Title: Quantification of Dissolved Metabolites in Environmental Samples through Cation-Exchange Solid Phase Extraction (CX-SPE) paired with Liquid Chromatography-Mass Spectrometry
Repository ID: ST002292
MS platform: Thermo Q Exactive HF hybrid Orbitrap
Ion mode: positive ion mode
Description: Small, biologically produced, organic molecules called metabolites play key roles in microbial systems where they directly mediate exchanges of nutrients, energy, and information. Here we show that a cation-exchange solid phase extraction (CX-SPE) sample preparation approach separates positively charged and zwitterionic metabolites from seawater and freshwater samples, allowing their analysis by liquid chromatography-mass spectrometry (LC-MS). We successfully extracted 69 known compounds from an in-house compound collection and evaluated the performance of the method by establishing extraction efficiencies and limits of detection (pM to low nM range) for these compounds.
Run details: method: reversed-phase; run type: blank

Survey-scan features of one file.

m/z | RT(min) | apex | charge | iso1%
102.034 | 0.62 | 1.4e8 | - | -
122.547 | 0.62 | 3.0e7 | - | -
129.041 | 0.62 | 2.8e6 | - | -
100.113 | 0.62 | 2.4e6 | - | -
223.989 | 0.62 | 4.2e5 | - | -
177.055 | 0.62 | 3.5e5 | - | -
149.023 | 0.62 | 3.0e5 | - | -
145.035 | 0.63 | 1.1e8 | 1 | 4
167.013 | 0.63 | 9.6e7 | - | -
143.040 | 0.63 | 5.2e7 | - | -
125.986 | 0.63 | 4.0e7 | 1 | 3
158.003 | 0.63 | 3.7e7 | 1 | 4
97.992 | 0.63 | 3.6e7 | - | -
132.004 | 0.63 | 2.1e7 | - | -
111.021 | 0.63 | 1.9e7 | - | -
130.008 | 0.63 | 1.7e7 | - | -
110.020 | 0.63 | 1.5e7 | - | -
233.967 | 0.63 | 1.3e7 | - | -
130.492 | 0.63 | 1.1e7 | - | -
154.990 | 0.63 | 1.0e7 | - | -
139.988 | 0.63 | 1.0e7 | - | -
190.980 | 0.63 | 8.5e6 | - | -
118.065 | 0.63 | 8.3e6 | - | -
276.989 | 0.63 | 8.1e6 | - | -
112.018 | 0.63 | 7.3e6 | - | -
113.964 | 0.63 | 5.6e6 | - | -
137.988 | 0.63 | 5.3e6 | - | -
192.976 | 0.63 | 4.9e6 | - | -
182.985 | 0.63 | 4.2e6 | 1 | 5
90.526 | 0.63 | 3.6e6 | - | -
141.984 | 0.63 | 3.6e6 | - | -
139.497 | 0.63 | 3.3e6 | - | -
124.041 | 0.63 | 3.2e6 | - | -
131.534 | 0.63 | 2.7e6 | - | -
223.929 | 0.63 | 2.4e6 | - | -
109.522 | 0.63 | 2.3e6 | - | -
180.951 | 0.63 | 2.2e6 | - | -
239.984 | 0.63 | 1.9e6 | - | -
237.988 | 0.63 | 1.8e6 | - | -
261.962 | 0.63 | 1.7e6 | - | -
141.051 | 0.63 | 1.5e6 | - | -
185.024 | 0.63 | 1.4e6 | - | -
111.522 | 0.63 | 1.4e6 | - | -
153.993 | 0.63 | 1.4e6 | - | -
224.957 | 0.63 | 1.3e6 | - | -
98.513 | 0.63 | 1.2e6 | - | -
186.981 | 0.63 | 1.2e6 | - | -
181.015 | 0.63 | 1.2e6 | - | -
113.017 | 0.63 | 1.2e6 | - | -
181.988 | 0.63 | 1.1e6 | - | -
138.995 | 0.63 | 9.5e5 | - | -
195.088 | 0.63 | 8.8e5 | - | -
265.983 | 0.63 | 8.7e5 | - | -
109.023 | 0.63 | 7.6e5 | - | -
132.531 | 0.63 | 7.6e5 | - | -
226.012 | 0.63 | 5.9e5 | - | -
183.010 | 0.63 | 5.5e5 | - | -
250.956 | 0.63 | 5.3e5 | - | -
168.010 | 0.63 | 4.9e5 | - | -
181.072 | 0.63 | 4.8e5 | - | -
91.028 | 0.63 | 3.5e5 | - | -
111.519 | 0.63 | 3.0e5 | - | -
150.014 | 0.63 | 1.6e7 | - | -
143.997 | 0.63 | 5.9e6 | - | -
235.962 | 0.63 | 5.8e6 | - | -
182.903 | 0.63 | 2.9e6 | - | -
182.948 | 0.63 | 2.0e6 | - | -
172.957 | 0.63 | 1.6e6 | - | -
128.019 | 0.63 | 1.3e6 | - | -
264.956 | 0.63 | 7.7e5 | - | -
141.007 | 0.63 | 7.2e5 | - | -
184.947 | 0.63 | 7.1e5 | - | -
167.963 | 0.63 | 6.3e5 | - | -
102.971 | 0.63 | 3.7e5 | - | -
169.960 | 0.63 | 3.6e5 | - | -
98.471 | 0.63 | 3.0e5 | - | -
292.959 | 0.64 | 1.0e6 | - | -
315.948 | 0.64 | 3.1e5 | - | -
124.015 | 0.64 | 7.7e5 | - | -
257.007 | 0.64 | 3.7e5 | - | -
201.993 | 0.65 | 3.4e5 | - | -
195.013 | 0.66 | 4.0e5 | - | -
200.953 | 0.66 | 1.6e6 | - | -
198.957 | 0.66 | 1.3e6 | - | -
172.958 | 0.66 | 9.4e5 | - | -
170.962 | 0.66 | 6.3e5 | - | -
216.995 | 0.66 | 5.4e5 | - | -
144.963 | 0.66 | 3.9e5 | - | -
226.952 | 0.67 | 1.2e6 | - | -
216.923 | 0.67 | 9.6e5 | - | -
157.170 | 0.67 | 7.9e5 | - | -
286.762 | 0.67 | 6.3e5 | - | -
158.964 | 0.67 | 5.7e5 | - | -
168.966 | 0.67 | 5.3e5 | - | -
242.812 | 0.67 | 4.2e5 | - | -
252.841 | 0.67 | 3.7e5 | - | -
182.856 | 0.67 | 3.3e5 | - | -
184.854 | 0.67 | 3.2e5 | - | -
218.920 | 0.67 | 3.0e5 | - | -
126.895 | 0.67 | 9.7e6 | - | -
124.898 | 0.67 | 9.3e6 | - | -
236.072 | 0.67 | 2.0e6 | 1 | 11
90.977 | 0.67 | 9.1e5 | - | -
262.870 | 0.67 | 5.5e5 | - | -
260.872 | 0.67 | 5.2e5 | - | -
288.760 | 0.67 | 4.5e5 | - | -
277.098 | 0.67 | 4.0e5 | - | -
129.052 | 0.67 | 3.8e5 | - | -
250.844 | 0.67 | 3.6e5 | - | -
174.011 | 0.68 | 1.5e6 | - | -
185.042 | 0.68 | 9.5e5 | 1 | 8
228.803 | 0.68 | 7.9e5 | - | -
332.709 | 0.68 | 6.7e5 | - | -
330.712 | 0.68 | 6.5e5 | - | -
445.133 | 0.68 | 5.8e5 | - | -
142.869 | 0.68 | 4.9e5 | - | -
157.047 | 0.68 | 4.6e5 | - | -
230.801 | 0.68 | 4.3e5 | - | -
226.805 | 0.68 | 4.1e5 | - | -
140.871 | 0.68 | 4.0e5 | - | -
122.081 | 0.68 | 5.8e6 | 1 | 4
481.052 | 0.68 | 1.8e6 | - | -
479.054 | 0.68 | 1.7e6 | - | -
152.029 | 0.68 | 1.1e6 | - | -
435.105 | 0.68 | 9.3e5 | - | -
582.960 | 0.68 | 5.0e5 | - | -
144.063 | 0.68 | 3.3e5 | - | -
437.102 | 0.68 | 3.2e5 | - | -
377.146 | 0.69 | 1.7e7 | 1 | 0
376.143 | 0.69 | 2.2e6 | - | -
106.087 | 0.69 | 4.6e5 | - | -
393.120 | 0.69 | 4.2e5 | - | -
104.071 | 0.69 | 3.5e5 | - | -
419.134 | 0.69 | 4.9e5 | - | -
136.022 | 0.69 | 4.7e5 | - | -
93.022 | 0.70 | 3.2e7 | - | -
95.019 | 0.70 | 1.2e7 | 1 | 2
150.113 | 0.70 | 4.0e6 | 1 | 6
130.047 | 0.70 | 2.6e6 | - | -
126.983 | 0.70 | 1.0e6 | - | -
128.980 | 0.70 | 6.5e5 | - | -
372.191 | 0.70 | 8.0e6 | - | -
102.092 | 0.70 | 1.9e6 | - | -
399.128 | 0.70 | 1.2e6 | - | -
169.072 | 0.70 | 1.2e6 | 1 | 6
371.187 | 0.70 | 1.1e6 | - | -
379.122 | 0.70 | 9.4e5 | - | -
337.153 | 0.70 | 7.0e5 | - | -
243.958 | 0.70 | 4.8e5 | - | -
220.942 | 0.70 | 3.7e5 | - | -
218.944 | 0.70 | 3.5e5 | - | -
115.076 | 0.70 | 3.2e5 | - | -
238.086 | 0.71 | 1.3e6 | - | -
425.128 | 0.71 | 8.5e5 | - | -
200.934 | 0.71 | 6.4e5 | - | -
202.932 | 0.71 | 6.2e5 | - | -
241.960 | 0.71 | 4.8e5 | - | -
397.133 | 0.71 | 4.4e5 | - | -
218.904 | 0.71 | 3.9e5 | - | -
201.079 | 0.71 | 3.9e5 | - | -
199.081 | 0.71 | 3.3e5 | - | -
216.906 | 0.71 | 3.8e5 | - | -
101.060 | 0.71 | 3.6e5 | - | -
94.025 | 0.72 | 6.3e5 | - | -
104.107 | 0.72 | 3.4e5 | - | -
217.572 | 0.72 | 1.4e6 | - | -
102.536 | 0.72 | 4.6e5 | - | -
439.116 | 0.72 | 4.5e5 | - | -
111.021 | 0.73 | 2.6e6 | - | -
303.884 | 0.73 | 1.6e6 | - | -
115.964 | 0.73 | 9.9e5 | - | -
112.018 | 0.73 | 9.6e5 | - | -
139.988 | 0.73 | 9.6e5 | - | -
275.889 | 0.73 | 8.9e5 | - | -
156.991 | 0.73 | 8.5e5 | - | -
149.956 | 0.73 | 6.3e5 | - | -
170.469 | 0.73 | 5.4e5 | - | -
137.988 | 0.73 | 5.2e5 | - | -
158.961 | 0.73 | 2.7e6 | - | -
194.966 | 0.73 | 2.3e6 | - | -
99.513 | 0.73 | 1.4e6 | - | -
222.961 | 0.73 | 1.3e6 | - | -
199.988 | 0.73 | 1.0e6 | - | -
186.956 | 0.73 | 7.8e5 | - | -
184.986 | 0.73 | 7.6e5 | - | -
171.993 | 0.73 | 7.1e5 | - | -
224.957 | 0.73 | 6.7e5 | - | -
196.962 | 0.73 | 6.4e5 | - | -
250.956 | 0.73 | 5.8e5 | - | -
100.510 | 0.73 | 5.5e5 | - | -
128.951 | 0.73 | 4.9e5 | - | -
176.972 | 0.73 | 4.6e5 | - | -
266.884 | 0.73 | 4.2e5 | - | -
148.977 | 0.73 | 4.2e5 | - | -
184.003 | 0.73 | 3.9e5 | - | -
141.984 | 0.73 | 3.9e5 | - | -
117.960 | 0.73 | 3.5e5 | - | -
116.972 | 0.73 | 3.2e5 | - | -
130.967 | 0.73 | 3.2e5 | - | -
169.977 | 0.73 | 3.1e5 | - | -
212.074 | 0.74 | 2.2e6 | - | -
126.137 | 0.74 | 5.7e5 | - | -
216.096 | 0.74 | 3.8e5 | - | -
141.001 | 0.75 | 2.6e6 | - | -
158.027 | 0.76 | 4.0e6 | - | -
361.016 | 0.76 | 5.1e5 | - | -
100.937 | 0.76 | 3.9e5 | - | -
165.988 | 0.76 | 3.2e5 | - | -
181.011 | 0.77 | 2.2e8 | 1 | 0
182.015 | 0.77 | 6.8e6 | 1 | 11
180.008 | 0.77 | 3.7e6 | - | -
130.008 | 0.77 | 9.7e6 | - | -
176.014 | 0.77 | 3.7e6 | 1 | 5
188.062 | 0.77 | 1.5e6 | 2 | 18
172.019 | 0.77 | 7.0e5 | - | -
172.956 | 0.77 | 5.4e5 | - | -
278.027 | 0.77 | 5.0e5 | - | -
199.997 | 0.77 | 3.8e5 | - | -
120.024 | 0.78 | 2.1e7 | 1 | 2
148.019 | 0.78 | 5.9e6 | 1 | 3
102.014 | 0.78 | 4.9e6 | - | -
113.964 | 0.78 | 3.0e6 | - | -
118.123 | 0.78 | 2.8e6 | 1 | 5
144.043 | 0.78 | 8.4e5 | - | -
207.985 | 0.78 | 7.0e5 | - | -
127.073 | 0.78 | 5.6e5 | - | -
231.971 | 0.78 | 4.7e5 | - | -
144.024 | 0.78 | 3.5e5 | - | -
202.994 | 0.78 | 1.7e6 | 1 | 4
198.001 | 0.78 | 8.5e5 | - | -
315.095 | 0.78 | 7.1e5 | 1 | 14
161.050 | 0.78 | 3.3e5 | - | -
320.075 | 0.78 | 3.0e5 | 1 | 28
114.092 | 0.79 | 4.7e5 | - | -
122.060 | 0.80 | 3.2e5 | - | -
194.966 | 0.81 | 5.9e5 | - | -
141.047 | 0.83 | 8.4e5 | 1 | 6
218.529 | 0.83 | 4.3e5 | 2 | 17
375.038 | 0.83 | 3.4e5 | - | -
237.032 | 0.84 | 1.2e6 | 2 | 15
225.524 | 0.84 | 6.5e5 | - | -
353.056 | 0.85 | 1.8e7 | 1 | 11
116.107 | 0.85 | 1.4e6 | - | -
352.059 | 0.85 | 5.1e5 | - | -
216.518 | 0.85 | 6.3e5 | - | -
584.934 | 0.85 | 5.5e5 | 1 | 36
579.928 | 0.85 | 3.1e5 | 1 | 47
561.918 | 0.87 | 8.9e5 | 1 | 40
129.052 | 0.87 | 3.0e5 | - | -
141.074 | 0.88 | 1.1e7 | 1 | 7
142.080 | 0.88 | 3.6e6 | 1 | 8
134.118 | 0.89 | 7.9e5 | - | -
153.074 | 0.90 | 3.4e7 | 1 | 6
171.084 | 0.90 | 3.2e7 | 1 | 6
133.099 | 0.90 | 2.9e6 | 1 | 6
154.077 | 0.90 | 2.9e6 | - | -
172.088 | 0.90 | 2.7e6 | 1 | 8
195.027 | 0.90 | 1.3e6 | - | -
97.008 | 0.90 | 1.0e6 | - | -
231.116 | 0.90 | 8.6e5 | - | -
125.079 | 0.90 | 7.1e5 | - | -
506.140 | 0.90 | 3.9e5 | 2 | 40
97.084 | 0.90 | 3.6e5 | - | -
95.050 | 0.90 | 6.3e6 | 1 | 6
102.128 | 0.90 | 2.1e6 | - | -
102.971 | 0.90 | 1.1e6 | - | -
141.959 | 0.90 | 7.7e5 | - | -
159.969 | 0.90 | 7.1e5 | - | -
125.003 | 0.90 | 5.8e5 | - | -
219.048 | 0.90 | 5.2e5 | 1 | 15
106.992 | 0.90 | 5.2e5 | - | -
128.020 | 0.90 | 3.7e5 | 1 | 17
132.102 | 0.90 | 3.7e5 | - | -
120.981 | 0.90 | 3.6e5 | - | -
142.123 | 0.90 | 3.3e5 | - | -
254.139 | 0.90 | 3.0e5 | - | -
224.128 | 0.91 | 1.5e8 | 1 | 13
214.090 | 0.91 | 7.3e7 | 1 | 11
96.045 | 0.91 | 1.2e6 | - | -
91.055 | 0.91 | 7.0e5 | - | -
123.044 | 0.91 | 7.0e5 | - | -
139.050 | 0.91 | 6.1e5 | - | -
229.155 | 0.91 | 3.6e5 | - | -
93.070 | 0.91 | 3.3e5 | - | -
158.154 | 0.91 | 3.2e5 | - | -
130.050 | 0.91 | 3.0e5 | - | -
128.030 | 0.91 | 1.0e6 | - | -
127.527 | 0.91 | 5.1e5 | - | -
223.026 | 0.91 | 4.8e5 | - | -
225.125 | 0.91 | 4.5e5 | - | -
144.138 | 0.91 | 4.3e5 | - | -
116.522 | 0.91 | 3.8e5 | - | -
191.009 | 0.91 | 3.2e5 | - | -
205.015 | 0.91 | 3.1e5 | - | -
116.035 | 0.92 | 1.8e7 | - | -
94.066 | 0.92 | 8.4e6 | 1 | 5
178.123 | 0.92 | 1.6e6 | 1 | 13
118.045 | 0.92 | 1.1e6 | 1 | 17
218.047 | 0.92 | 1.0e6 | - | -
220.043 | 0.92 | 1.0e6 | - | -
136.062 | 0.92 | 8.4e5 | - | -
217.041 | 0.92 | 5.4e5 | - | -
277.040 | 0.92 | 4.5e5 | - | -
99.018 | 0.92 | 4.3e5 | - | -
309.057 | 0.92 | 4.1e5 | - | -
242.020 | 0.92 | 4.0e5 | - | -
139.034 | 0.92 | 3.8e5 | - | -
219.036 | 0.92 | 3.8e5 | - | -
202.180 | 0.92 | 3.7e5 | - | -
213.019 | 0.92 | 3.7e5 | - | -
99.031 | 0.92 | 3.1e5 | - | -
276.034 | 0.92 | 3.0e5 | - | -
222.113 | 0.92 | 2.6e7 | 1 | 12
108.081 | 0.92 | 5.1e6 | 1 | 6
283.058 | 0.92 | 2.0e6 | 1 | 9
211.033 | 0.92 | 1.5e6 | 1 | 5
252.060 | 0.92 | 1.1e6 | 1 | 7
179.017 | 0.92 | 8.9e5 | - | -
287.080 | 0.92 | 8.3e5 | 1 | 12
234.049 | 0.92 | 8.3e5 | - | -
305.090 | 0.92 | 7.8e5 | - | -
183.038 | 0.92 | 5.2e5 | - | -
197.027 | 0.92 | 4.9e5 | - | -
174.149 | 0.92 | 4.2e5 | - | -
210.027 | 0.92 | 3.8e5 | - | -
105.049 | 0.92 | 3.6e5 | - | -
405.110 | 0.92 | 3.5e5 | - | -
142.547 | 0.92 | 3.5e5 | - | -
104.043 | 0.92 | 3.4e5 | - | -
324.084 | 0.92 | 3.3e5 | - | -
155.054 | 0.93 | 4.0e6 | 1 | 4
202.033 | 0.93 | 2.8e6 | 1 | 7
122.033 | 0.93 | 1.1e6 | - | -
185.034 | 0.93 | 1.0e6 | - | -
131.039 | 0.93 | 6.6e5 | - | -
243.059 | 0.93 | 6.2e5 | - | -
133.541 | 0.93 | 5.2e5 | - | -
110.526 | 0.93 | 4.6e5 | - | -
119.531 | 0.93 | 3.9e5 | - | -
208.050 | 0.93 | 3.5e5 | - | -
177.036 | 0.93 | 3.0e5 | - | -
173.079 | 0.94 | 6.3e6 | 1 | 6
151.097 | 0.94 | 5.0e6 | 1 | 6
196.155 | 0.94 | 3.5e6 | 1 | 10
168.123 | 0.94 | 1.6e6 | - | -
235.049 | 0.94 | 6.5e5 | - | -
187.058 | 0.94 | 4.3e5 | - | -
176.554 | 0.97 | 1.4e6 | 2 | 17
128.107 | 0.97 | 5.9e5 | - | -
189.044 | 0.97 | 4.2e5 | - | -
210.059 | 0.97 | 6.7e5 | - | -
90.526 | 0.98 | 1.4e6 | - | -
143.997 | 0.98 | 3.4e6 | - | -
116.002 | 0.98 | 4.9e5 | - | -
231.971 | 0.98 | 3.3e5 | - | -
122.547 | 0.98 | 3.0e5 | - | -
156.138 | 0.99 | 1.5e6 | 1 | 8
125.986 | 1.00 | 5.8e6 | 1 | 3
98.513 | 1.00 | 1.2e6 | - | -
131.974 | 1.00 | 8.0e5 | - | -
255.011 | 1.01 | 3.2e5 | - | -
182.985 | 1.02 | 1.1e6 | 1 | 4
209.043 | 1.02 | 1.7e6 | 1 | 6
121.040 | 1.02 | 5.4e5 | - | -
139.050 | 1.02 | 3.5e5 | - | -
238.144 | 1.04 | 4.1e5 | 1 | 12
273.089 | 1.04 | 5.2e6 | 1 | 10
141.047 | 1.04 | 5.5e5 | - | -
152.071 | 1.07 | 3.9e5 | - | -
279.075 | 1.07 | 3.0e5 | - | -
195.123 | 1.07 | 1.2e7 | 1 | 9
217.105 | 1.07 | 7.5e6 | 1 | 8
240.181 | 1.07 | 6.1e6 | 1 | 10
212.149 | 1.07 | 9.9e5 | 1 | 9
126.042 | 1.08 | 6.5e5 | - | -
117.042 | 1.08 | 5.0e5 | - | -
247.045 | 1.08 | 4.7e5 | - | -
269.086 | 1.08 | 4.5e5 | - | -
114.049 | 1.08 | 4.1e5 | - | -
147.056 | 1.08 | 3.0e5 | - | -
131.075 | 1.08 | 6.3e7 | 1 | 5
146.555 | 1.08 | 2.6e6 | - | -
135.047 | 1.08 | 2.5e6 | - | -
232.081 | 1.08 | 2.1e6 | 1 | 10
256.054 | 1.08 | 1.5e6 | 1 | 7
191.075 | 1.08 | 9.2e5 | 2 | 17
237.060 | 1.08 | 8.9e5 | 1 | 8
228.060 | 1.08 | 8.7e5 | - | -
123.539 | 1.08 | 8.6e5 | - | -
321.123 | 1.08 | 7.5e5 | 1 | 13
179.567 | 1.08 | 7.3e5 | - | -
130.069 | 1.08 | 6.8e5 | - | -
233.039 | 1.08 | 6.7e5 | - | -
113.065 | 1.08 | 5.6e5 | - | -
170.562 | 1.08 | 5.5e5 | - | -
132.073 | 1.08 | 4.5e5 | - | -
209.065 | 1.08 | 4.3e5 | - | -
215.028 | 1.08 | 4.3e5 | - | -
219.050 | 1.08 | 3.9e5 | - | -
114.534 | 1.08 | 3.6e5 | - | -
